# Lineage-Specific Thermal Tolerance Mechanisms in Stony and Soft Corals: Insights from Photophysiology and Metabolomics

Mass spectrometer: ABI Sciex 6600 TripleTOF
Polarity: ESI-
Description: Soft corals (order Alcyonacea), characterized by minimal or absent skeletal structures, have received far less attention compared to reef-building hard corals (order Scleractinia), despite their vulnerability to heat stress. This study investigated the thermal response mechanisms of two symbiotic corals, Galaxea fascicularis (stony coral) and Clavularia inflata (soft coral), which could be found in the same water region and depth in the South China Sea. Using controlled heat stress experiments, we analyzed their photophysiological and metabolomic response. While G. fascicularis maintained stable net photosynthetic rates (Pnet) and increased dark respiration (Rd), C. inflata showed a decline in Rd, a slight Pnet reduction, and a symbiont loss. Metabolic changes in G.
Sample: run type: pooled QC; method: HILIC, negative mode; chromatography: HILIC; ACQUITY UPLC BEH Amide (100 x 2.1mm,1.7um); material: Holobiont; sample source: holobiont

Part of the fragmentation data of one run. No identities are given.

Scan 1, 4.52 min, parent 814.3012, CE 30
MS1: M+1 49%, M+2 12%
	538.2807: 0.05
	814.3102: 1.00

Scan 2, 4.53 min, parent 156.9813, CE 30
	59.0133: 1.00
	61.0222: 0.16

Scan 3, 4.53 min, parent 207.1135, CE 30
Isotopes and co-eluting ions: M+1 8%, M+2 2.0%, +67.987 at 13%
	103.9594: 0.53
	164.0533: 1.00

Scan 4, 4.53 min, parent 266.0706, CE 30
	96.9589: 0.85
	134.0424: 1.00

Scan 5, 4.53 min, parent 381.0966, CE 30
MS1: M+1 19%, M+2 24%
	59.0159: 0.12
	195.9934: 0.42
	216.9973: 1.00
	218.9486: 0.22
	260.9615: 0.91
	323.0981: 0.68

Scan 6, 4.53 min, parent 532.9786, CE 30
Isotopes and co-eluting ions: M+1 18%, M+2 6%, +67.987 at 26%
	217.0051: 0.79
	288.0699: 0.10
	374.9857: 1.00

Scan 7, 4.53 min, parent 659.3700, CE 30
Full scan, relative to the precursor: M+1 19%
	59.0145: 0.12
	61.9904: 0.48
	596.4001: 1.00

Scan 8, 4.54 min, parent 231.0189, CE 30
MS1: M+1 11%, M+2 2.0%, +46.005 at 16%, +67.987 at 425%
	59.0105: 0.23
	101.0702: 0.15
	171.1412: 1.00

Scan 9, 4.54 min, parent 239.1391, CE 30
	59.0131: 0.28
	71.0110: 0.06
	116.9645: 0.08
	160.9581: 1.00
	176.8921: 0.38
	223.0358: 0.54

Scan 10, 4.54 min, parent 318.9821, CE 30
	59.0129: 0.45
	143.0063: 0.22
	158.9592: 0.23
	161.0102: 0.34
	176.9668: 0.48
	217.0011: 1.00
	258.9519: 0.44

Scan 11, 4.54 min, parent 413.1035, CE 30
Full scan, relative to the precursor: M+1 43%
	59.0134: 0.16
	61.9885: 1.00
	383.1892: 0.20

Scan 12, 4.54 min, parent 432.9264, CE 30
	330.0248: 0.59
	372.9640: 0.32
	414.9774: 1.00

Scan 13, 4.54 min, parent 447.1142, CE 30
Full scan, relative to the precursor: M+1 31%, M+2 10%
	289.0761: 1.00
	307.1181: 0.69

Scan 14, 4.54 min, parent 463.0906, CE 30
	402.9691: 1.00

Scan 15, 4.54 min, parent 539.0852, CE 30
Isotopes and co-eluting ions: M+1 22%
	257.1586: 1.00

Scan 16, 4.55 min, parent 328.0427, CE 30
	61.9884: 0.17
	228.0561: 1.00

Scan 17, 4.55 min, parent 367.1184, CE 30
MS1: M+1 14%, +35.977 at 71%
	59.0164: 1.00
	156.9793: 0.54

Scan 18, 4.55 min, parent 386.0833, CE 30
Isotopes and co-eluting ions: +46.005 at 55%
	59.0112: 0.22
	130.0810: 0.21
	179.0599: 1.00

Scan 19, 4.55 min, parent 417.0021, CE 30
	59.0168: 0.36
	259.0161: 0.21
	330.9545: 0.60
	356.9766: 1.00

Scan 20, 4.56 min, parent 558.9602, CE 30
	515.2809: 1.00

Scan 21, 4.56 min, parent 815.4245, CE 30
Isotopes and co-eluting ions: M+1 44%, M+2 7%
	397.1356: 0.30
	559.1664: 0.46
	559.1861: 0.64
	815.4201: 1.00

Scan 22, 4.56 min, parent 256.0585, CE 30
	61.9877: 1.00

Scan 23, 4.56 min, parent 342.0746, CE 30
	141.0212: 1.00

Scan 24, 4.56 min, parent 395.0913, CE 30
	59.0099: 0.04
	61.9891: 0.38
	274.9344: 1.00
	274.9473: 0.44
	316.9488: 0.34
	334.9631: 0.18

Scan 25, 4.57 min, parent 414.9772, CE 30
	174.9891: 0.61
	217.0026: 0.91
	314.9754: 1.00

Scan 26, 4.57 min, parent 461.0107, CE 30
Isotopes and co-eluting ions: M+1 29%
	217.0081: 0.15
	372.9718: 1.00

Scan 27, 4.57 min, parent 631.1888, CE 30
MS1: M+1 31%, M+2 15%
	314.0797: 0.64
	337.1141: 1.00

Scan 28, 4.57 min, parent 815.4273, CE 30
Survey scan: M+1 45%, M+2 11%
	397.1210: 0.03
	415.1415: 0.04
	559.1804: 0.31
	559.2179: 0.05
	577.1972: 0.15
	815.4310: 1.00

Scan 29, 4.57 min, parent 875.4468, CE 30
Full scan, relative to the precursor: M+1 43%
	559.1940: 0.09
	577.1791: 0.01
	577.2205: 0.02
	815.4317: 1.00

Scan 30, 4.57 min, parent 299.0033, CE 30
	59.0141: 1.00
	156.9807: 0.32
	157.0358: 0.10
	172.9124: 0.07
	173.0140: 0.55
	201.0193: 0.06
	216.9546: 0.02
	217.0009: 0.64
	223.0301: 0.24
